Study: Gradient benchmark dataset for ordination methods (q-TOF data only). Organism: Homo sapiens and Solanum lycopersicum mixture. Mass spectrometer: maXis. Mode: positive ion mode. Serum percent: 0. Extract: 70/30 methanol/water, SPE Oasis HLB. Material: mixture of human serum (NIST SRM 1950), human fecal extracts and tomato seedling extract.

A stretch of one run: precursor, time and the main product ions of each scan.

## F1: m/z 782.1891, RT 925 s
782.189 100
357.069 19
358.066 13
356.072 13
355.072 12
301.060 10
361.027 10
299.061 9
225.054 9
223.065 7
300.065 7
285.010 6
360.029 6
359.030 5
359.066 5
286.013 5
374.098 5
224.064 4
362.025 4
287.014 4
375.081 4
373.098 4
303.055 4
302.059 4
227.046 3
226.046 3
432.083 3
372.098 3

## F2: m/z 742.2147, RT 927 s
299.061 100
239.094 67
359.029 51
167.056 40
225.046 37
344.973 29
415.035 27
301.060 26
360.029 23
300.060 20
345.974 19
149.043 18
341.018 18
281.051 17
282.052 17
221.082 16
355.071 16
285.014 14
226.047 14
361.031 13
379.287 10
356.073 9
240.097 9
357.067 8
150.040 8
429.076 8
740.557 7
431.095 6

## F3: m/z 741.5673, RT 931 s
741.562 100
379.278 14
139.112 11
115.075 10
190.904 10
299.066 9
239.098 9
339.271 8
355.067 8
133.091 7
343.084 7
138.899 7
113.063 6
403.265 6
571.272 6
165.093 6
342.274 6
491.310 6
347.266 6
407.287 6
281.042 6
359.263 6
402.266 6
275.242 5
380.289 5
222.107 5
427.319 5
263.266 5

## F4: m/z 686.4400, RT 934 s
686.439 100
243.209 18
190.898 16
325.158 14
401.258 14
177.164 12
205.102 12
336.296 12
333.009 12
375.163 12
179.071 12
684.489 11
353.272 11
267.123 10
390.255 10
137.063 10
575.503 10
317.254 10
248.178 10
644.994 10
181.129 10
147.120 10
571.482 10
105.068 9

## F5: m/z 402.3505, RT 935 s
137.059 100
177.090 74
138.066 37
136.052 28
402.349 19
150.066 12
178.093 11
163.076 7
191.104 6
108.055 5
109.065 4
107.050 3
121.063 3
139.070 3
149.095 3
151.076 3
123.046 3
205.120 3
149.058 2

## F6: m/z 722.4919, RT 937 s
495.266 100
551.328 98
607.392 74
552.332 41
663.450 35
685.434 32
496.268 29
608.393 29
439.204 20
664.451 15
553.332 7
440.200 6
497.279 6
665.458 5
609.409 4
551.245 3
383.135 3

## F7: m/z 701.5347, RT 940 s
401.265 100
701.533 74
402.268 20
323.252 8
403.269 5
125.021 4
599.502 4
495.267 3
551.319 2
402.208 2

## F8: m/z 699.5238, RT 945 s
401.269 100
699.515 97
321.240 55
402.268 33
697.504 10
322.243 10
641.505 9
417.264 9
445.296 7
403.267 7
597.484 7
113.059 6
323.247 6
529.459 4
421.291 4
270.184 4
165.091 3
309.151 3
639.486 3
571.483 3
125.017 3
301.257 3
383.168 3
81.068 3
282.121 3
206.979 3
598.481 3
376.231 3

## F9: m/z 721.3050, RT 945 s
551.331 100
495.265 68
607.387 65
496.268 26
552.331 25
663.451 24
608.398 20
439.208 17
553.387 16
664.444 12
554.387 6
609.396 6
665.450 5
553.332 3
495.148 3
149.093 3
210.095 3
419.249 3
81.072 3
254.169 3
201.107 3
439.151 3
608.283 3
265.145 2
719.387 2
147.116 2
417.335 2
428.061 2

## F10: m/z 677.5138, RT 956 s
677.504 100
590.477 15
436.294 9
591.477 9
348.251 8
435.274 7
607.383 5
659.485 5
458.284 5
495.255 5
110.024 4
109.102 4
192.076 4
549.319 4
277.227 4
195.103 4
615.500 4
548.431 4

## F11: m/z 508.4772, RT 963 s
236.237 100
237.242 26
254.245 23
224.239 18
242.245 8
191.179 7
494.481 7
341.162 7
265.109 7
209.078 6
273.019 6
339.136 6
159.110 6
337.159 6
224.206 6
135.084 5
233.145 5
205.978 5
279.161 5
216.012 5
355.242 5
123.078 5
223.012 5
253.269 5
255.258 5

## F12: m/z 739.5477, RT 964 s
739.549 100
461.285 39
462.288 14
637.522 8
447.290 7
166.171 7
533.333 6
261.147 5
471.215 5

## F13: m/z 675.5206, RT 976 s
377.265 100
675.517 44
321.239 23
672.523 17
378.279 13
123.119 10
277.247 7
377.212 6
321.194 5
573.475 5
181.049 5
673.549 5
139.048 5
322.241 5
613.381 5
614.481 5
275.200 4
336.219 4
389.022 4
597.460 4
257.216 4
323.144 4
166.098 4
222.119 4
369.215 4
544.395 4
103.042 4
574.497 4

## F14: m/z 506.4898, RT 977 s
264.269 100
265.272 23
252.266 11
179.104 11
282.286 10
96.084 8
275.127 7
405.216 6
254.248 6
287.191 6
253.271 6
354.827 6
264.234 6
361.215 5
277.172 5
448.226 5

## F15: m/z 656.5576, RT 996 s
656.562 100
282.281 38
377.270 18
375.251 13
283.280 6
277.245 5
278.255 5
639.547 5
133.973 5
367.213 5
137.130 5
391.127 5
402.266 4
277.142 4
111.083 4
231.162 4
253.115 4
105.066 4
221.114 4
369.219 4
376.241 4
323.162 4
250.146 4
264.278 4
295.264 4
210.161 4
403.296 4
207.141 4

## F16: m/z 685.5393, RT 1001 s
685.536 100
683.524 36
403.278 28
321.233 17
323.257 13
625.499 9
401.270 8
324.243 8
385.266 8
404.292 8
355.196 8
135.115 7
99.032 6
137.132 6
322.228 6
405.289 6
113.094 5
134.103 5
335.180 5
332.082 5
191.138 5
571.481 5
623.492 5
97.048 5
217.986 5
227.040 5
683.387 5
121.067 5

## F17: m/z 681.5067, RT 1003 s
401.267 100
681.507 76
402.270 23
403.267 5
303.269 3
571.481 2
579.476 2
